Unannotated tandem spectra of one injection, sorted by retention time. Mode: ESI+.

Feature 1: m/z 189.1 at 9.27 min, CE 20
dominant	86.1
major	84.1 / 126.1 / 132.1
trace	87.1

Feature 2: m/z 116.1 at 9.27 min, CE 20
dominant	70.1
minor	71.1 / 116.1
trace	68.1

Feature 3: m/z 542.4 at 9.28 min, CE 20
dominant	132.1
major	86.1
minor	133.1 / 150.1 / 393.3 / 542.4
trace	130.1

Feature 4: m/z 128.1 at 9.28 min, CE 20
dominant	84.1
major	86.1
trace	85.1 / 128.1

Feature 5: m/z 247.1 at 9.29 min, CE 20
dominant	116.1
major	70.1
minor	86.1 / 88.0 / 130.1 / 132.1
trace	117.1

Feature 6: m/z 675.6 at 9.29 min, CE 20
dominant	184.1 / 675.6

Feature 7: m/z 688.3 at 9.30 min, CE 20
dominant	132.1 / 184.1
major	130.1 / 688.3

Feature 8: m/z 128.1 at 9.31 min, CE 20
dominant	84.1
major	86.1
trace	82.1 / 85.1 / 128.1

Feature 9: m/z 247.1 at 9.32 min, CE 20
dominant	116.1
major	70.1
minor	86.1 / 88.0 / 117.1 / 130.1 / 132.1
trace	70.0 / 141.1 / 201.1

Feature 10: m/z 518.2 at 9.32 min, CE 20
dominant	150.1
minor	104.1 / 104.1 / 133.0 / 148.1 / 184.1 / 518.2
trace	151.1

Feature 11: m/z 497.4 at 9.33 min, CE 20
dominant	104.1 / 132.1 / 184.1 / 497.4
minor	86.1 / 130.1 / 185.1 / 478.3
trace	105.1 / 125.0 / 128.1 / 133.1 / 186.1 / 258.1 / 313.3 / 479.3

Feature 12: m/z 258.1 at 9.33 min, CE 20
dominant	104.1 / 130.1
major	86.1 / 125.0 / 128.1 / 258.1
minor	84.1 / 184.1

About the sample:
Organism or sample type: Homo sapiens
Instrument: Bruker Impact II QqTOF
Sample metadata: method: HILIC; SeQuant ZIC-pHILIC Column; Bruker Impact II QqTOF; clinical group: compensated NAFLD-related cirrhosis; material: serum; chromatography: HILIC; SeQuant ZIC-pHILIC Column
Study: Cirrhosis-related metabolomics study
Accession: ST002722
